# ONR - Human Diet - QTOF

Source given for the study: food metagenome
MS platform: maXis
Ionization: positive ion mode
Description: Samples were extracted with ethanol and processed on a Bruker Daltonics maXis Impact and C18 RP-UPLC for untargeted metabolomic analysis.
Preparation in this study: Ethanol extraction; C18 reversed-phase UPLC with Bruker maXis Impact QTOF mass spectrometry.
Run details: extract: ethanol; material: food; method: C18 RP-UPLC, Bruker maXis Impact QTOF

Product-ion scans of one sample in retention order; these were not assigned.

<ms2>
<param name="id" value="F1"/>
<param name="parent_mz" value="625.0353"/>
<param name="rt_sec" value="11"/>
<MZ>622.0286 623.0319 540.0063 477.9897 558.0170 475.9935 393.9714</MZ>
<I>100 17 11 4 3 2 2</I>
</ms2>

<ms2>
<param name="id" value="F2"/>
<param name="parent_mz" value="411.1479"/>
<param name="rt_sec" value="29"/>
<MZ>231.0844 203.0535 232.0875 233.0892 204.0561</MZ>
<I>100 16 11 3 3</I>
</ms2>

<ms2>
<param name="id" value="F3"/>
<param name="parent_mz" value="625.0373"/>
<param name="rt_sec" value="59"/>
<MZ>622.0287 623.0319 540.0066 477.9895 558.0175 475.9948 393.9716</MZ>
<I>100 19 12 4 3 2 2</I>
</ms2>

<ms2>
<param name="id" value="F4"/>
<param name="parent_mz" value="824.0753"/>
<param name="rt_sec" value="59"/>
<MZ>203.0536 644.0121 204.0540 645.0202 622.0103</MZ>
<I>100 54 12 7 5</I>
</ms2>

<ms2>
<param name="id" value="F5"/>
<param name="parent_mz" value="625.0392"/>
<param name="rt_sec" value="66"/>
<MZ>622.0286 623.0316 540.0059 477.9896 558.0165 475.9932 393.9715 455.9874</MZ>
<I>100 17 11 4 3 2 2 2</I>
</ms2>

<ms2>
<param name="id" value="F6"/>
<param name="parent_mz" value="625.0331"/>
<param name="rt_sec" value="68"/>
<MZ>622.0291 623.0322 540.0066 477.9898 558.0161 475.9945 393.9715</MZ>
<I>100 18 11 4 3 3 2</I>
</ms2>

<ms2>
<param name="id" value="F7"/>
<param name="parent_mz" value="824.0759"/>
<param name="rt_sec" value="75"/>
<MZ>622.0309 188.0704 203.0541 644.0098 205.0983 623.0240 189.0746 204.0574 146.0596 645.0126</MZ>
<I>100 30 30 22 20 12 7 4 3 3</I>
</ms2>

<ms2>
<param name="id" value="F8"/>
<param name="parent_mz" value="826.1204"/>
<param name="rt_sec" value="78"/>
<MZ>622.0295 188.0711 623.0316 205.0952 203.0534 644.0094 189.0756 206.1011 249.0605</MZ>
<I>100 31 16 16 15 8 3 3 3</I>
</ms2>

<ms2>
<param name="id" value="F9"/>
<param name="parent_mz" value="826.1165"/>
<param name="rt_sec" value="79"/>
<MZ>622.0297 188.0710 203.0520 623.0333 205.0970 644.0164 189.0692 249.0647 540.0157 624.0375</MZ>
<I>100 30 21 16 15 9 6 3 3 3</I>
</ms2>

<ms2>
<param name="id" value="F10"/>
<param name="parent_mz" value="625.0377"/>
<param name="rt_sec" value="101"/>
<MZ>622.0287 623.0319 540.0060 477.9888 558.0181 393.9718 475.9931</MZ>
<I>100 17 12 4 4 2 2</I>
</ms2>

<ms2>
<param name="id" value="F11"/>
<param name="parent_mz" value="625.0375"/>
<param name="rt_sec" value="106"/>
<MZ>622.0287 623.0320 540.0065 477.9900 558.0164 455.9875 475.9959 393.9706</MZ>
<I>100 18 11 4 3 2 2 2</I>
</ms2>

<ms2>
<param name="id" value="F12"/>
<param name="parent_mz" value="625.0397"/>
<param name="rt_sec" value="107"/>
<MZ>622.0288 623.0315 540.0063 477.9904 558.0157 393.9707 475.9944 455.9882</MZ>
<I>100 18 13 4 4 3 2 2</I>
</ms2>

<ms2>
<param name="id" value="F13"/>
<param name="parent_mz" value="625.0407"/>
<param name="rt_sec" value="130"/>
<MZ>622.0289 623.0318 540.0064 477.9902 558.0183 393.9709 475.9935 455.9863</MZ>
<I>100 17 11 4 4 2 2 2</I>
</ms2>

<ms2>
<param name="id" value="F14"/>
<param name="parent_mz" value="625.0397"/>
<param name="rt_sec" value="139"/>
<MZ>622.0291 623.0321 540.0057 477.9908 558.0184 475.9952 393.9720</MZ>
<I>100 17 11 5 4 3 2</I>
</ms2>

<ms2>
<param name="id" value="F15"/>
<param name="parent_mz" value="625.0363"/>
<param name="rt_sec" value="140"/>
<MZ>622.0289 623.0324 540.0065 477.9897 558.0161 393.9709 475.9918</MZ>
<I>100 17 11 4 4 3 3</I>
</ms2>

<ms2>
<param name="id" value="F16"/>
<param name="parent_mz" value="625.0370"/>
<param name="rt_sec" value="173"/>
<MZ>622.0294 623.0315 540.0063 477.9895 558.0165 475.9933 393.9704 455.9880</MZ>
<I>100 18 11 4 4 3 2 2</I>
</ms2>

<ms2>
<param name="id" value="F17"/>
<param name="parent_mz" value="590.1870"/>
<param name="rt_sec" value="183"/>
<MZ>313.0706 229.0504 314.0744 271.0578 230.0536 295.0625 285.0734 227.0731 475.1237 240.0782 356.9645 297.0764</MZ>
<I>100 37 15 13 9 5 5 4 4 4 4 4</I>
</ms2>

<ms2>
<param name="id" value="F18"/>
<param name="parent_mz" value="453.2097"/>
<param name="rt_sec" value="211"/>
<MZ>453.2133 304.0506 286.0391 258.0482 287.0496 98.9754 262.0397 216.0325 435.2011 331.0782 242.0492 191.0337 260.0590 322.0628 243.0500 288.0581 244.0296 305.0532 226.0228 163.0357 224.0379 218.0455 313.0692</MZ>
<I>100 29 21 16 12 11 10 10 9 8 8 7 7 7 6 6 5 5 5 5 5 4 4</I>
</ms2>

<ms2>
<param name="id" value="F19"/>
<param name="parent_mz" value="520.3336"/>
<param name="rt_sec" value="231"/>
<MZ>133.0846 89.0592 215.0745 177.1171</MZ>
<I>100 52 21 21</I>
</ms2>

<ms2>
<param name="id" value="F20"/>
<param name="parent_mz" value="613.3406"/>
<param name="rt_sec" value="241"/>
<MZ>613.3393 303.0486 304.0517 287.0502</MZ>
<I>100 20 2 2</I>
</ms2>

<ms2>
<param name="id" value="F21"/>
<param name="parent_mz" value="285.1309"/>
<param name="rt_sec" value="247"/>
<MZ>285.1318 153.0167 110.9742 121.0272 181.0265 213.0534</MZ>
<I>100 42 33 26 21 20</I>
</ms2>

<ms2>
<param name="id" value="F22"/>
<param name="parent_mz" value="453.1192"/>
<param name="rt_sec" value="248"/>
<MZ>288.0589 287.0555 289.0591 191.0350 259.0620 290.0654 137.0235 165.0170 192.0369 123.0464 107.0494</MZ>
<I>100 47 19 5 4 3 3 3 2 2 2</I>
</ms2>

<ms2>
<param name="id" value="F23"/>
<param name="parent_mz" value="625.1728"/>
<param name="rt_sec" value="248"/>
<MZ>622.0287 623.0318 540.0059 477.9894 558.0175 475.9951 393.9712 455.9883 541.0112 413.9775</MZ>
<I>100 26 13 5 4 3 3 3 2 2</I>
</ms2>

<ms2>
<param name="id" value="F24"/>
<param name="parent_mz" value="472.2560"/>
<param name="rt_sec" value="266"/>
<MZ>472.2573 133.0873 469.7511 89.0588</MZ>
<I>100 12 7 5</I>
</ms2>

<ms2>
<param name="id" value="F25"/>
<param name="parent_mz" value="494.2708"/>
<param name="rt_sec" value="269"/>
<MZ>494.2697 491.2647 133.0855</MZ>
<I>100 5 4</I>
</ms2>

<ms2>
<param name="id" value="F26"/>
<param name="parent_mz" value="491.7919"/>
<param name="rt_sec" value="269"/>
<MZ>89.0599</MZ>
<I>100</I>
</ms2>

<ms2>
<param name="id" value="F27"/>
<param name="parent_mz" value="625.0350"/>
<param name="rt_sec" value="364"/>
<MZ>622.0291 623.0320 540.0059 477.9906 558.0167 393.9717 475.9929 455.9884</MZ>
<I>100 17 11 4 3 3 2 2</I>
</ms2>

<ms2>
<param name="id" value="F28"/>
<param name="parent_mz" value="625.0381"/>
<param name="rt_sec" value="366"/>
<MZ>622.0287 623.0322 540.0063 477.9877 558.0162 393.9715 475.9936</MZ>
<I>100 18 11 4 4 2 2</I>
</ms2>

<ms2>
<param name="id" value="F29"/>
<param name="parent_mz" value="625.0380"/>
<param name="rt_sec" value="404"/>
<MZ>622.0286 623.0319 540.0062 477.9893 558.0157 475.9948 393.9706 455.9873</MZ>
<I>100 18 12 4 4 3 3 2</I>
</ms2>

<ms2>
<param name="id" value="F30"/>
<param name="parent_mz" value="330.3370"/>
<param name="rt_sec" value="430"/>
<MZ>330.3387 312.3249 313.3291 106.0858 88.0750</MZ>
<I>100 14 10 7 5</I>
</ms2>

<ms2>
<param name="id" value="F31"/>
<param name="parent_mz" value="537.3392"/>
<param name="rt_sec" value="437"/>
<MZ>537.3431 501.1978</MZ>
<I>100 5</I>
</ms2>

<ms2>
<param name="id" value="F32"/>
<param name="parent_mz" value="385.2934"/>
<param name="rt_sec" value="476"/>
<MZ>385.2940 324.3280 123.0805 85.1027</MZ>
<I>100 19 4 3</I>
</ms2>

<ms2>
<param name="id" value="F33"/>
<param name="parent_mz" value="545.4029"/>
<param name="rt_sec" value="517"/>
<MZ>545.4059 135.0036</MZ>
<I>100 4</I>
</ms2>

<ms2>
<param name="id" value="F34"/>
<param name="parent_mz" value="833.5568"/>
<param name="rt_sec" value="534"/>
<MZ>833.5596 184.0731</MZ>
<I>100 4</I>
</ms2>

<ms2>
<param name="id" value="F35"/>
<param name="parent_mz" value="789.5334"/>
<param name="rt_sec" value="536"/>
<MZ>789.5352 184.0746 605.5505 603.5353 604.5445 253.1115 90.9757</MZ>
<I>100 24 11 6 3 3 3</I>
</ms2>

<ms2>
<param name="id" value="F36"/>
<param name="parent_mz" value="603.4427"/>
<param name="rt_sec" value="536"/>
<MZ>603.4442 128.9536 249.0719 601.4379 195.1019</MZ>
<I>100 6 5 5 5</I>
</ms2>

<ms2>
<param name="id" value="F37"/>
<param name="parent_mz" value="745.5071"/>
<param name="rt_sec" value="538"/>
<MZ>745.5068 184.0759 645.4659 253.1039</MZ>
<I>100 6 5 5</I>
</ms2>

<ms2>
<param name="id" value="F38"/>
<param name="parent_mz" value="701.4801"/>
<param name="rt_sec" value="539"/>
<MZ>701.4810 184.0764 307.1578</MZ>
<I>100 4 3</I>
</ms2>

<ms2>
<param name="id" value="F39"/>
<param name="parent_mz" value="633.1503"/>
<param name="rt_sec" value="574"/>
<MZ>633.1507 357.0690 355.0728 225.0447 223.0632 299.0638 356.0744 301.0590 287.0084 286.0102 361.0260 373.0988 224.0674 281.0518 300.0628 343.0211 358.0674 631.4344 123.0437 269.0018 285.0089 266.9966 227.0407 283.2668 344.0147</MZ>
<I>100 8 4 3 3 3 3 3 3 3 2 2 2 2 2 2 1 1 1 1 1 1 1 1 1</I>
</ms2>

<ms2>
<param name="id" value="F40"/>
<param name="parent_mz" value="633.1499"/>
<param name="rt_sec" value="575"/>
<MZ>633.1495 223.0643 357.0721 355.0701 225.0597 356.0725 224.0636 287.0121 302.0566 311.2985 73.0459 299.0627 139.0716 360.0255 266.9971 358.0720 285.0100 184.8889 227.0533 631.4811 197.0812 361.2427</MZ>
<I>100 8 7 7 6 5 5 4 4 4 4 4 4 4 4 4 4 3 3 3 3 3</I>
</ms2>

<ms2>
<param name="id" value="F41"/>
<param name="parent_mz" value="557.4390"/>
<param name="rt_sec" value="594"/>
<MZ>557.4395 123.0414 284.8143 184.8887 181.0850</MZ>
<I>100 5 5 4 4</I>
</ms2>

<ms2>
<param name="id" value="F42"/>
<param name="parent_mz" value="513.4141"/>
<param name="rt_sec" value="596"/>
<MZ>513.4142 181.0830 283.2628 253.1056</MZ>
<I>100 11 9 6</I>
</ms2>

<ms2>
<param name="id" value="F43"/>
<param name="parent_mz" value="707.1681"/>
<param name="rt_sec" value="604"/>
<MZ>707.1677 355.0693 357.0698 356.0691 223.0610 361.0309 299.0673 301.0590 224.0651 359.0277 184.8894 372.1023 149.0447 373.0973 430.0839 285.0120 341.0184 358.0656 287.0127 203.0498 705.4659 225.0579 431.0895 343.0181 371.1024 360.0289 374.0951 190.8986</MZ>
<I>100 6 4 3 3 3 3 2 2 2 2 2 2 2 2 2 1 1 1 1 1 1 1 1 1 1 1 1</I>
</ms2>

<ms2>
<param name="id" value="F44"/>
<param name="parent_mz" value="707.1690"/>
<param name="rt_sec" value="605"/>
<MZ>707.1684 357.0671 356.0733 355.0710 287.0132 223.0647 283.0507 359.0248 269.0008 361.0206 225.0632 301.0559 373.1030 299.0605 123.0444 224.0614 184.8880 281.0548 372.1065 371.1075 285.0108 360.0251 431.0826</MZ>
<I>100 7 5 4 3 3 3 3 2 2 2 2 2 2 1 1 1 1 1 1 1 1 1</I>
</ms2>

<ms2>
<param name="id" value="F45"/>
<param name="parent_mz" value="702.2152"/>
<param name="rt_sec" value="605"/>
<MZ>355.0700 299.0597 223.0641 359.0282 285.0125 429.0896 225.0416 357.0691 356.0711 341.0181 371.0992 281.0507 360.0291 373.0963 372.1001 224.0649 282.0497 266.9983 300.0630 430.0935 167.0550 137.0563 342.0212 197.0788 301.0631 431.0929 91.0599 445.1136</MZ>
<I>100 40 39 34 32 31 25 25 24 22 19 17 17 12 11 10 10 9 9 9 9 9 9 8 8 8 7 7</I>
</ms2>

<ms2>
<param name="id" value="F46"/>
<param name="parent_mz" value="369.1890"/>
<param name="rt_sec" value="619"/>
<MZ>237.1091 179.1045 285.0124 95.0874 164.9344</MZ>
<I>100 73 72 53 51</I>
</ms2>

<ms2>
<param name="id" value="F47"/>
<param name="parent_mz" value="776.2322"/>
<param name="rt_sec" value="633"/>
<MZ>355.0709 299.0627 371.1001 359.0279 356.0708 223.0628 429.0886 357.0700 281.0515 285.0099 341.0163 372.1019 297.0830 445.1184 225.0432 300.0659 301.0584 373.0987 149.0428 360.0336 430.0893 224.0644 361.0293 167.0566 415.0352 286.0096 431.0879 342.0176</MZ>
<I>100 35 33 32 31 27 21 16 15 15 14 14 13 12 11 11 9 9 8 8 8 6 6 6 6 6 5 5</I>
</ms2>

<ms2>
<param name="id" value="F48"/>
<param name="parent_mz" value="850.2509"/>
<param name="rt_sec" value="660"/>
<MZ>355.0705 371.1004 356.0708 359.0285 223.0636 299.0619 429.0891 357.0670 285.0103 281.0515 341.0181 372.1022 445.1206 297.0828 373.0993 360.0327 73.0476 225.0461 430.0886 224.0647 282.0527 300.0603 358.0709 361.0297 301.0619 415.0362 431.0887 446.1216</MZ>
<I>100 34 31 30 24 22 21 20 18 16 14 13 10 10 9 8 8 7 7 6 6 6 5 5 5 5 4 4</I>
</ms2>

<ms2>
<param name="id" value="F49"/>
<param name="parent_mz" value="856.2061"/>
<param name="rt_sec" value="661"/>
<MZ>856.2063 357.0697 355.0682 356.0701 358.0679 373.0992 225.0589 359.0292 301.0608 299.0583 223.0646 361.0296 360.0326 300.0610 286.0076 372.0993 287.0085 433.0767 446.1215 281.0457 371.1120 342.0183 341.0152 431.0867 430.0923 309.1658 359.0622 197.0742</MZ>
<I>100 56 46 38 35 28 22 20 17 15 14 13 11 11 10 10 10 9 9 8 8 8 8 7 7 7 7 6</I>
</ms2>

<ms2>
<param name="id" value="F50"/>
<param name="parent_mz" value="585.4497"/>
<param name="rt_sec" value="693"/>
<MZ>585.4498 123.0414 529.3870 237.1091 193.0819 267.1210 582.3726 197.0801 209.0764 583.3641 341.1573 261.0699 234.1217 137.0589 223.0897 80.9461 165.0946 327.1758 583.4863 103.0154 311.1451</MZ>
<I>100 7 6 6 6 5 5 5 5 4 4 4 3 3 3 3 3 3 3 3 3</I>
</ms2>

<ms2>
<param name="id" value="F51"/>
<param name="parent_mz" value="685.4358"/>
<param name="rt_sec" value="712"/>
<MZ>685.4357</MZ>
<I>100</I>
</ms2>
